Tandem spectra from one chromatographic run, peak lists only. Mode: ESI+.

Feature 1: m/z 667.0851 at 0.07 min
Mz <- c(455.9885, 475.9929, 477.9840, 540.0042, 558.0115, 602.0115, 622.0276, 623.0312, 624.0285)
ab <- c(3, 3, 4, 14, 2, 3, 100, 15, 3)

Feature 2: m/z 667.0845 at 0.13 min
Mz <- c(393.9767, 455.9883, 477.9926, 540.0044, 544.2883, 558.0181, 621.8350, 622.0277, 622.1299, 623.0308, 624.0309)
ab <- c(3, 3, 3, 12, 2, 3, 2, 100, 3, 20, 3)

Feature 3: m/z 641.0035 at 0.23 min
Mz <- c(123.9946, 138.9852, 163.9262, 164.9230, 206.8869, 254.0994, 285.9605, 288.9185, 292.3044, 299.8751, 309.8935, 331.2054, 358.8492, 373.9531, 421.8714, 427.1146, 451.8151, 453.9941, 477.9832, 484.7574, 489.8089, 502.9020, 539.7200, 551.6417, 582.0278, 602.0465, 609.9932, 622.1970)
ab <- c(45, 53, 100, 43, 70, 54, 46, 45, 59, 51, 53, 41, 55, 42, 95, 55, 43, 62, 55, 55, 58, 50, 42, 64, 55, 70, 51, 47)

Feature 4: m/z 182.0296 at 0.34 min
Mz <- c(79.9684, 80.9457, 81.9536, 94.9589, 97.9688, 98.9568, 100.9285, 108.9760, 110.9550, 110.9936, 112.9706, 113.9624, 114.9557, 115.9791, 116.9647, 118.9411, 126.9526, 126.9858, 128.9408, 128.9630, 129.9667, 129.9889, 130.9829, 131.9756, 138.9500, 141.9591, 144.9984, 156.0015)
ab <- c(13, 34, 17, 21, 100, 22, 17, 18, 20, 12, 16, 36, 11, 17, 13, 19, 17, 19, 19, 19, 14, 20, 22, 18, 19, 15, 46, 13)

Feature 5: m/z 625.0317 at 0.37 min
Mz <- c(393.9720, 413.9753, 455.9862, 475.9940, 477.9886, 540.0050, 541.0074, 558.0144, 622.0284, 623.0303)
ab <- c(5, 3, 4, 4, 5, 14, 4, 6, 100, 41)

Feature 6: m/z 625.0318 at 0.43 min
Mz <- c(331.9532, 393.9708, 413.9755, 415.9691, 455.9849, 475.9927, 477.9881, 540.0047, 541.0059, 558.0161, 622.0283, 623.0307)
ab <- c(2, 4, 3, 3, 3, 6, 8, 18, 5, 6, 100, 36)

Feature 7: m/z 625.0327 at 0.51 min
Mz <- c(331.9526, 393.9697, 413.9762, 415.9712, 455.9866, 475.9928, 477.9897, 478.9887, 540.0057, 541.0077, 558.0162, 622.0286, 623.0307)
ab <- c(3, 5, 4, 3, 4, 4, 8, 2, 17, 6, 5, 100, 41)

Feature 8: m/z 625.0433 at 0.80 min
Mz <- c(289.9419, 331.9528, 393.9700, 413.9753, 415.9733, 455.9885, 475.9936, 477.9892, 478.9909, 540.0060, 541.0070, 558.0150, 622.0286, 623.0304)
ab <- c(2, 3, 4, 2, 3, 3, 4, 7, 2, 14, 5, 7, 100, 36)

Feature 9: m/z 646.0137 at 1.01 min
Mz <- c(111.0628, 137.1304, 172.0923, 309.1625, 323.2144, 352.9644, 359.2448, 384.2109, 393.9088, 396.9451, 402.7014, 456.8156, 470.8943, 486.8654, 487.2866, 520.7355, 522.0248, 522.8019, 523.6809, 532.7727, 536.2292, 559.7122, 570.3121, 577.9390, 583.1605, 622.0385, 643.4222, 644.0092)
ab <- c(11, 8, 10, 14, 8, 9, 11, 9, 10, 8, 8, 15, 12, 9, 9, 8, 8, 8, 8, 9, 8, 9, 16, 9, 10, 10, 9, 100)

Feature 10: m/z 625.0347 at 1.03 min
Mz <- c(290.9258, 331.9544, 351.9589, 393.9708, 413.9764, 415.9706, 455.9861, 475.9924, 477.9879, 540.0052, 541.0102, 558.0150, 622.0280, 623.0297)
ab <- c(2, 2, 3, 6, 2, 3, 4, 4, 7, 15, 5, 5, 100, 36)

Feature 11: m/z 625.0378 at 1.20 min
Mz <- c(289.9436, 331.9549, 393.9694, 413.9766, 415.9715, 455.9852, 475.9947, 477.9887, 540.0052, 541.0090, 558.0140, 622.0285, 623.0318)
ab <- c(2, 3, 4, 3, 2, 3, 3, 7, 15, 4, 5, 100, 35)

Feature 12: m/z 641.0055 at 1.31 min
Mz <- c(159.0903, 192.0026, 268.9913, 306.8839, 308.9877, 312.8158, 319.9378, 339.0009, 339.8471, 353.9884, 374.9263, 394.9589, 446.4723, 448.8153, 452.7748, 484.3897, 488.1031, 503.9368, 508.2619, 508.7954, 511.3503, 523.9888, 537.9984, 540.0386, 556.6869, 602.0250, 603.0501, 605.9439)
ab <- c(24, 28, 28, 24, 23, 35, 27, 36, 24, 29, 24, 26, 39, 30, 25, 24, 27, 29, 34, 30, 31, 32, 25, 27, 36, 100, 41, 25)

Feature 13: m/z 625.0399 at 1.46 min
Mz <- c(331.9537, 393.9708, 413.9771, 415.9700, 455.9879, 475.9904, 477.9885, 540.0067, 541.0073, 558.0165, 622.0287, 623.0311)
ab <- c(3, 4, 2, 2, 3, 2, 6, 14, 4, 5, 100, 34)

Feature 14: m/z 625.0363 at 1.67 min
Mz <- c(331.9543, 351.9604, 393.9699, 413.9738, 415.9711, 455.9873, 475.9943, 477.9874, 540.0046, 541.0078, 558.0145, 622.0282, 623.0308)
ab <- c(4, 3, 4, 2, 3, 4, 4, 7, 15, 5, 6, 100, 36)

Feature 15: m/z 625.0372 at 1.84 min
Mz <- c(289.9433, 331.9543, 351.9591, 393.9715, 413.9773, 415.9731, 455.9860, 475.9929, 477.9890, 478.9873, 540.0048, 541.0091, 558.0173, 622.0286, 623.0311)
ab <- c(2, 2, 2, 4, 3, 3, 4, 4, 6, 2, 15, 4, 7, 100, 39)

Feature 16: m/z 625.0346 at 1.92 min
Mz <- c(331.9524, 351.9593, 393.9693, 413.9761, 455.9847, 475.9947, 477.9884, 540.0071, 541.0077, 558.0172, 622.0285, 623.0305)
ab <- c(3, 2, 4, 3, 4, 3, 5, 14, 4, 5, 100, 34)

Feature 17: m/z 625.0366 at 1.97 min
Mz <- c(289.9429, 331.9541, 393.9680, 413.9768, 415.9709, 455.9861, 475.9930, 477.9890, 540.0070, 541.0090, 558.0154, 622.0290, 623.0306)
ab <- c(2, 3, 4, 3, 3, 4, 5, 7, 13, 3, 4, 100, 38)

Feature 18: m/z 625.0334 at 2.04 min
Mz <- c(331.9535, 351.9588, 393.9704, 413.9756, 415.9709, 455.9849, 475.9918, 477.9882, 540.0045, 541.0090, 558.0145, 622.0286, 623.0316)
ab <- c(3, 2, 6, 4, 4, 4, 4, 8, 14, 5, 6, 100, 36)

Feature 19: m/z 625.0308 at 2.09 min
Mz <- c(351.9591, 393.9697, 413.9763, 415.9719, 455.9868, 475.9930, 477.9887, 540.0053, 541.0078, 558.0184, 622.0283, 623.0309)
ab <- c(2, 5, 2, 4, 4, 4, 6, 14, 3, 4, 100, 33)

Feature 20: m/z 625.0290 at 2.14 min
Mz <- c(289.9446, 331.9535, 393.9696, 413.9781, 415.9749, 455.9869, 475.9933, 477.9883, 540.0046, 541.0082, 558.0139, 622.0281, 623.0316)
ab <- c(3, 2, 5, 3, 2, 3, 3, 7, 17, 4, 5, 100, 41)

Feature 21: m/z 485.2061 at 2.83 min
Mz <- c(87.0460, 148.0881, 171.2238, 172.0969, 173.1028, 175.0522, 188.0780, 194.0843, 235.0131, 238.9121, 241.1669, 254.0997, 255.1025, 270.8861, 275.8927, 292.8555, 295.0746, 313.9529, 328.8291, 331.2056, 339.2356, 360.9617, 375.2270, 392.8404, 400.3631, 410.7972, 446.8635, 470.1442)
ab <- c(11, 9, 9, 100, 13, 9, 8, 9, 13, 9, 9, 49, 13, 8, 10, 8, 10, 10, 11, 9, 8, 8, 8, 10, 9, 8, 16, 11)

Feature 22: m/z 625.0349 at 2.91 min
Mz <- c(289.9399, 331.9533, 393.9697, 413.9773, 415.9716, 455.9871, 475.9922, 477.9888, 540.0055, 541.0087, 558.0163, 622.0289, 623.0315)
ab <- c(2, 3, 4, 3, 3, 3, 3, 6, 16, 4, 5, 100, 42)

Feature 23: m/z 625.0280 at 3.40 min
Mz <- c(331.9539, 393.9701, 413.9779, 415.9745, 455.9857, 475.9930, 477.9886, 540.0049, 541.0090, 558.0139, 559.0193, 622.0280, 623.0306)
ab <- c(4, 4, 3, 4, 4, 3, 7, 15, 3, 6, 2, 100, 33)

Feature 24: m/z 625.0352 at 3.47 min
Mz <- c(331.9538, 351.9613, 393.9704, 413.9760, 455.9850, 457.9836, 475.9962, 477.9881, 540.0055, 541.0074, 558.0164, 622.0283, 623.0306)
ab <- c(2, 2, 4, 3, 4, 2, 3, 7, 15, 5, 6, 100, 39)

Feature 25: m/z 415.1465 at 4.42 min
Mz <- c(107.9711, 158.9074, 172.1028, 190.1012, 198.1171, 206.9272, 208.0555, 214.9164, 243.0731, 244.0758, 244.9422, 258.8726, 263.9708, 266.9262, 269.9086, 272.1245, 281.9123, 289.1208, 293.9113, 307.0096, 313.0787, 332.6836, 354.8272, 360.1861, 375.7819, 385.8497, 387.1110, 415.1474)
ab <- c(10, 10, 8, 12, 9, 8, 8, 9, 24, 8, 11, 8, 8, 8, 8, 8, 8, 8, 14, 8, 15, 13, 8, 9, 9, 8, 10, 100)

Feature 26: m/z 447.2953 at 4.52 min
Mz <- c(82.9870, 91.0565, 99.0091, 132.9878, 133.0153, 172.0991, 210.1399, 231.9812, 241.9766, 243.0634, 259.1350, 263.9030, 282.9816, 293.1483, 298.8881, 298.9156, 301.0506, 304.1355, 305.6838, 307.8951, 346.1179, 364.8261, 378.9063, 383.8684, 409.5008, 411.8134, 417.2457, 447.2920)
ab <- c(9, 9, 11, 8, 10, 9, 8, 8, 7, 7, 7, 8, 13, 7, 8, 8, 7, 7, 12, 7, 7, 7, 7, 7, 7, 8, 7, 100)

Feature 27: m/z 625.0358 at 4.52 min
Mz <- c(331.9527, 351.9595, 393.9703, 415.9710, 455.9864, 475.9948, 477.9891, 540.0048, 541.0087, 558.0173, 622.0290, 623.0311)
ab <- c(2, 2, 5, 4, 4, 4, 6, 15, 5, 5, 100, 33)

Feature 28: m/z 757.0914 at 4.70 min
Mz <- c(133.0290, 136.0746, 137.0769, 172.1002, 204.0657, 220.9447, 254.0964, 354.8533, 377.3983, 380.3627, 395.0936, 411.9827, 433.0811, 446.4810, 456.9773, 480.8741, 502.7953, 530.0413, 580.0154, 585.9005, 594.2120, 595.3078, 622.8720, 644.0097, 645.0181, 675.0800, 691.9572, 755.3789)
ab <- c(8, 32, 9, 16, 10, 10, 19, 7, 12, 7, 8, 8, 7, 10, 8, 8, 9, 8, 9, 8, 8, 9, 9, 100, 21, 7, 7, 8)

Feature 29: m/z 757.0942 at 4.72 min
Mz <- c(128.9537, 136.0716, 140.0679, 201.0775, 254.0964, 342.8704, 380.8203, 422.7705, 464.1453, 471.7663, 472.1853, 479.0795, 496.6841, 499.0663, 499.9906, 567.5902, 601.7525, 613.1304, 622.0433, 624.8583, 644.0090, 644.0751, 645.0082, 664.0808, 678.7991, 731.9163, 737.9241, 753.3639)
ab <- c(11, 20, 11, 12, 11, 10, 13, 15, 12, 11, 18, 11, 11, 10, 12, 11, 11, 13, 15, 12, 100, 11, 40, 13, 15, 17, 11, 11)

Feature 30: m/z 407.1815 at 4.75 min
Mz <- c(89.0209, 99.0086, 99.0289, 103.0762, 107.9649, 117.0562, 127.0372, 131.0848, 145.0860, 161.0715, 162.0727, 171.0593, 189.0656, 198.0639, 199.0484, 213.0692, 214.0633, 215.0458, 215.0768, 235.1069, 235.9865, 241.0593, 242.0639, 258.9558, 261.0865, 287.1011, 328.0005, 341.2382)
ab <- c(9, 100, 8, 52, 8, 31, 16, 8, 13, 51, 8, 9, 71, 8, 16, 18, 12, 18, 12, 16, 8, 29, 11, 8, 13, 11, 9, 11)

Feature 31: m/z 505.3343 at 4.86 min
Mz <- c(101.9546, 118.1000, 128.9570, 159.1180, 172.0898, 186.9210, 213.0492, 234.9247, 242.1869, 248.9067, 253.9285, 276.8810, 285.9660, 288.9525, 308.8866, 313.2030, 314.7848, 322.8394, 352.8189, 358.8721, 370.2104, 395.8014, 399.8144, 407.9010, 432.9323, 449.9115, 503.3618, 505.3333)
ab <- c(10, 10, 8, 7, 7, 7, 7, 8, 10, 7, 7, 7, 9, 8, 7, 7, 9, 8, 7, 8, 7, 7, 7, 7, 9, 9, 7, 100)

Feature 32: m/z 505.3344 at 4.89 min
Mz <- c(80.9457, 88.0462, 114.9026, 171.0455, 172.9907, 232.9056, 248.1106, 258.8650, 262.8768, 303.1203, 306.8493, 315.0670, 317.9320, 330.9704, 340.8780, 352.8263, 362.8338, 366.8668, 384.1955, 387.2059, 395.0066, 407.2266, 410.8253, 424.0592, 447.4225, 470.7952, 475.2577, 505.3354)
ab <- c(6, 11, 6, 7, 6, 6, 9, 6, 6, 6, 6, 7, 6, 9, 7, 7, 6, 9, 6, 6, 7, 6, 7, 7, 7, 6, 7, 100)

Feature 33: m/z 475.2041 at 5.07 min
Mz <- c(84.9582, 96.0774, 100.9892, 132.9923, 173.0116, 190.1038, 201.9382, 208.0497, 224.1449, 259.0068, 275.0247, 289.1586, 302.1241, 303.1293, 303.1885, 304.1409, 309.2185, 333.0279, 359.8556, 373.1352, 374.1321, 393.9246, 404.1551, 404.8348, 437.1660, 447.1708, 472.7340, 475.2033)
ab <- c(4, 3, 4, 4, 4, 4, 4, 4, 4, 3, 4, 4, 4, 19, 3, 12, 4, 4, 4, 13, 11, 3, 3, 5, 3, 4, 4, 100)

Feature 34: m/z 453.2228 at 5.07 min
Mz <- c(100.9852, 103.0765, 109.0766, 109.0937, 115.9599, 117.0572, 124.0766, 133.1735, 143.0674, 145.0866, 161.0710, 162.0761, 166.0920, 181.0475, 182.0843, 186.9726, 187.0507, 231.0795, 240.9489, 250.1817, 259.0996, 281.1494, 287.1076, 308.9179, 341.2471, 349.9677, 389.1604, 389.2310)
ab <- c(11, 29, 14, 11, 13, 22, 10, 10, 16, 29, 100, 15, 10, 10, 10, 10, 12, 12, 11, 10, 13, 17, 16, 10, 10, 17, 10, 11)

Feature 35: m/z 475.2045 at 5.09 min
Mz <- c(88.0481, 153.1067, 167.9936, 185.1043, 191.9064, 213.0867, 236.9434, 247.0533, 250.1828, 258.1470, 273.1553, 303.1294, 304.1291, 314.8978, 316.3000, 316.8376, 329.1073, 343.1222, 364.9160, 373.1369, 374.1461, 401.1433, 403.0889, 412.8590, 447.1691, 448.1653, 453.0631, 475.2046)
ab <- c(4, 4, 4, 4, 4, 4, 5, 4, 5, 5, 4, 18, 4, 5, 4, 4, 6, 4, 4, 9, 4, 7, 4, 4, 13, 6, 5, 100)

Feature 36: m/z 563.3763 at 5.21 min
Mz <- c(102.0892, 171.1079, 172.0979, 186.1109, 190.9848, 227.0356, 233.0210, 254.0965, 256.1638, 295.9222, 304.9855, 308.1533, 329.1140, 335.0011, 351.4348, 354.1721, 361.0901, 377.0354, 409.1025, 411.9747, 414.2579, 419.7795, 444.7813, 447.9316, 450.9200, 464.1926, 547.1080, 563.3761)
ab <- c(10, 9, 8, 10, 9, 9, 10, 7, 8, 8, 7, 7, 7, 7, 11, 7, 8, 7, 7, 7, 7, 7, 9, 7, 7, 8, 8, 100)

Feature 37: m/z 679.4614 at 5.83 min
Mz <- c(172.1003, 185.0475, 198.9883, 227.9922, 231.0616, 239.0597, 249.1047, 300.8470, 312.7880, 319.0782, 325.8472, 329.1320, 329.8466, 365.1705, 367.8539, 379.8512, 390.8294, 401.8785, 405.9920, 434.0168, 435.0239, 435.1317, 451.2283, 454.8083, 492.7266, 528.9481, 580.7005, 679.4561)
ab <- c(11, 9, 9, 10, 9, 9, 22, 9, 10, 10, 9, 8, 9, 10, 8, 8, 11, 9, 9, 10, 9, 10, 10, 9, 9, 9, 9, 100)

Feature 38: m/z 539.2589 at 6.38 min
Mz <- c(110.0740, 114.0602, 139.0862, 156.9507, 172.1070, 221.1695, 229.0773, 238.8815, 254.1061, 255.1054, 285.0154, 293.1347, 299.0600, 307.2501, 351.1927, 385.0379, 388.3689, 390.2637, 395.8015, 406.7696, 425.9777, 435.8247, 436.7923, 460.7808, 463.8458, 477.9533, 532.9384, 539.2609)
ab <- c(13, 7, 11, 11, 11, 9, 8, 8, 7, 8, 9, 8, 9, 7, 9, 9, 7, 7, 8, 7, 8, 9, 9, 11, 10, 9, 9, 100)

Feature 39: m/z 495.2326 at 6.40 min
Mz <- c(87.0454, 90.1122, 164.9206, 172.0956, 186.1152, 200.1229, 208.1358, 209.9669, 230.8560, 234.2121, 239.0873, 247.1189, 263.1025, 268.1151, 275.0050, 279.0952, 317.1313, 318.8401, 328.8326, 337.1296, 341.9728, 364.1529, 370.4092, 382.2378, 384.3592, 415.9429, 472.1119, 495.2366)
ab <- c(6, 6, 8, 14, 13, 9, 9, 8, 6, 6, 9, 7, 6, 6, 6, 9, 6, 10, 6, 6, 7, 7, 7, 9, 7, 7, 7, 100)

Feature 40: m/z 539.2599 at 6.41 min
Mz <- c(101.0552, 131.0825, 164.9180, 187.1086, 220.8117, 220.9388, 222.9381, 256.0874, 258.9749, 260.9398, 262.1907, 279.9828, 281.1883, 293.8089, 298.9739, 312.9813, 317.8575, 321.9719, 366.0562, 388.1376, 388.2198, 420.9085, 421.2675, 438.0936, 472.9287, 494.3916, 499.1064, 539.2592)
ab <- c(7, 13, 10, 8, 12, 9, 9, 7, 11, 8, 8, 9, 8, 8, 10, 9, 10, 8, 7, 9, 10, 8, 9, 9, 8, 8, 8, 100)

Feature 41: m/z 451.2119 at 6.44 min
Mz <- c(87.0454, 95.0804, 133.9940, 159.0855, 165.1122, 190.9877, 194.0719, 194.8565, 200.9987, 204.8931, 239.1089, 240.0260, 267.1785, 271.9803, 277.0002, 278.8629, 283.9390, 294.1909, 307.9301, 328.8653, 331.1841, 341.2261, 344.1272, 384.9716, 409.1670, 436.2893, 443.9140, 451.2077)
ab <- c(17, 11, 13, 11, 10, 11, 11, 11, 12, 11, 14, 11, 10, 12, 10, 11, 11, 12, 12, 12, 12, 15, 12, 11, 14, 11, 11, 100)

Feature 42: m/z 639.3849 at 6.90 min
Mz <- c(80.0521, 89.0593, 102.0651, 107.9670, 121.0655, 136.0825, 156.9561, 175.1075, 193.1230, 241.9797, 247.2046, 250.9592, 271.1480, 274.0695, 288.9188, 294.9484, 301.0436, 302.8539, 304.9578, 315.1836, 333.2096, 354.9659, 370.8649, 407.1987, 584.0206, 602.0114, 618.3552, 639.3770)
ab <- c(18, 18, 17, 14, 13, 14, 17, 14, 15, 14, 24, 15, 14, 14, 14, 22, 13, 14, 16, 16, 15, 15, 17, 15, 13, 15, 17, 100)

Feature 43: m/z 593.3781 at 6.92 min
Mz <- c(89.0585, 121.0627, 121.1050, 127.0890, 133.0875, 144.0788, 166.0896, 172.0978, 177.1125, 179.1081, 194.0747, 199.0025, 218.1260, 221.1352, 247.2056, 255.1150, 258.8855, 289.1860, 302.1729, 353.1740, 365.0605, 365.1275, 370.9378, 414.8411, 451.2188, 495.2563, 576.1535, 577.1370)
ab <- c(54, 63, 67, 42, 95, 52, 43, 65, 53, 51, 45, 44, 42, 44, 100, 50, 47, 60, 49, 45, 45, 87, 42, 49, 61, 66, 50, 48)

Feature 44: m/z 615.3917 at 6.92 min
Mz <- c(80.9528, 107.9691, 121.1028, 133.0889, 147.0834, 164.9335, 166.0973, 166.8695, 172.0959, 186.1185, 192.0746, 235.1352, 236.9802, 239.1613, 247.2075, 254.1010, 256.1035, 273.9380, 291.2425, 321.2021, 384.8937, 417.2134, 479.9637, 529.8359, 551.3484, 568.2494, 574.3276, 613.2984)
ab <- c(59, 74, 64, 81, 74, 84, 65, 58, 74, 79, 57, 58, 64, 66, 86, 100, 65, 58, 60, 62, 64, 64, 73, 66, 56, 61, 57, 57)

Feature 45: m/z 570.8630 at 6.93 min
Mz <- c(91.0527, 93.0704, 121.0634, 133.1071, 164.9315, 172.1186, 172.9491, 177.1102, 183.1001, 194.0830, 194.1273, 209.1152, 224.0499, 247.1441, 247.2003, 259.1095, 285.0793, 291.2257, 304.8364, 339.1626, 363.1790, 419.2382, 451.2314, 481.2626, 511.2838, 515.2159, 529.0993, 533.0947)
ab <- c(55, 33, 100, 49, 35, 34, 35, 36, 36, 38, 45, 35, 46, 44, 44, 33, 36, 38, 42, 40, 45, 35, 34, 35, 38, 38, 35, 35)

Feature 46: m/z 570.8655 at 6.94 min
Mz <- c(89.0622, 121.0682, 133.0872, 144.0786, 162.1064, 163.1189, 190.0492, 204.1368, 206.9790, 226.0661, 254.0996, 255.1023, 260.0320, 264.1260, 268.1153, 269.1548, 286.8749, 295.1534, 309.1839, 312.9253, 352.8192, 376.8581, 407.2149, 418.8841, 420.8558, 451.2283, 498.3031, 530.7835)
ab <- c(66, 74, 72, 91, 62, 76, 62, 62, 71, 60, 79, 69, 70, 72, 65, 63, 60, 63, 62, 63, 60, 83, 77, 70, 69, 100, 63, 72)

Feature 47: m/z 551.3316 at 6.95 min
Mz <- c(89.0605, 133.0865, 134.0838, 147.0786, 168.1045, 172.1003, 188.1054, 201.1087, 217.9995, 220.9314, 237.0506, 239.8844, 247.2047, 254.1125, 296.9493, 362.9212, 363.1763, 374.0228, 395.7462, 401.8964, 434.9619, 451.2444, 488.2576, 488.7519, 508.2582, 548.4065, 548.9095, 551.3275)
ab <- c(13, 9, 9, 12, 12, 10, 10, 8, 11, 13, 9, 8, 10, 9, 9, 9, 16, 9, 10, 8, 9, 9, 10, 11, 9, 14, 9, 100)

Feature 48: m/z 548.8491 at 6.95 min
Mz <- c(80.0539, 102.0711, 133.0810, 147.0810, 149.0986, 155.0688, 164.9284, 190.9575, 226.1199, 247.2080, 248.2173, 254.1378, 260.0993, 260.9529, 271.0696, 273.1061, 284.8737, 322.9754, 339.1662, 354.8798, 378.1792, 407.2185, 433.8638, 451.2265, 470.1617, 491.2979, 495.2411, 500.0088)
ab <- c(70, 59, 85, 100, 61, 71, 72, 53, 78, 62, 62, 55, 58, 59, 70, 54, 54, 55, 56, 58, 54, 73, 57, 70, 54, 67, 66, 61)

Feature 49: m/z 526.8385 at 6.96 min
Mz <- c(117.0910, 121.0633, 133.0862, 156.9511, 159.1230, 163.0011, 170.0952, 173.0980, 177.1111, 194.0718, 215.1263, 221.1340, 226.9008, 232.1447, 243.1222, 247.2107, 264.9828, 325.1441, 344.0091, 359.0529, 362.8319, 363.1748, 407.2074, 420.8679, 435.0861, 451.2072, 486.7429, 495.2569)
ab <- c(40, 68, 53, 40, 43, 40, 42, 41, 100, 42, 39, 48, 42, 47, 41, 83, 40, 42, 42, 48, 39, 47, 50, 47, 47, 39, 55, 58)

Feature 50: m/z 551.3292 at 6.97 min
Mz <- c(82.9526, 117.0760, 121.0661, 136.0593, 146.9628, 148.9240, 170.0874, 172.0940, 183.0703, 186.1173, 213.1015, 215.0388, 219.0280, 219.0928, 227.1255, 248.8064, 258.9046, 299.8203, 316.9509, 335.2159, 425.7888, 432.7700, 451.2255, 462.7758, 475.8301, 535.3046, 537.2936, 551.3303)
ab <- c(16, 16, 21, 17, 18, 16, 15, 26, 19, 23, 15, 17, 15, 20, 17, 14, 15, 14, 16, 18, 18, 17, 22, 19, 15, 15, 15, 100)

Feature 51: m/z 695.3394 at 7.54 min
Mz <- c(107.9670, 114.0645, 147.1002, 164.9283, 168.1047, 172.0919, 180.0832, 192.9517, 193.0041, 209.0748, 226.9577, 250.1819, 255.0862, 277.2748, 279.1518, 301.1850, 330.9741, 343.2130, 390.8175, 439.2971, 447.9106, 518.8004, 519.8198, 547.2335, 551.8383, 615.7130, 680.1105, 695.3367)
ab <- c(7, 10, 7, 7, 6, 9, 7, 7, 7, 7, 7, 7, 7, 9, 6, 6, 6, 7, 6, 6, 7, 7, 6, 7, 8, 6, 8, 100)

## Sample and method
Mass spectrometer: maXis
This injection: method: C18 reversed phase, positive mode, LC-MS/MS, maXis Impact; run type: blank
Study: Swab background analysis of catchall buccal swabs
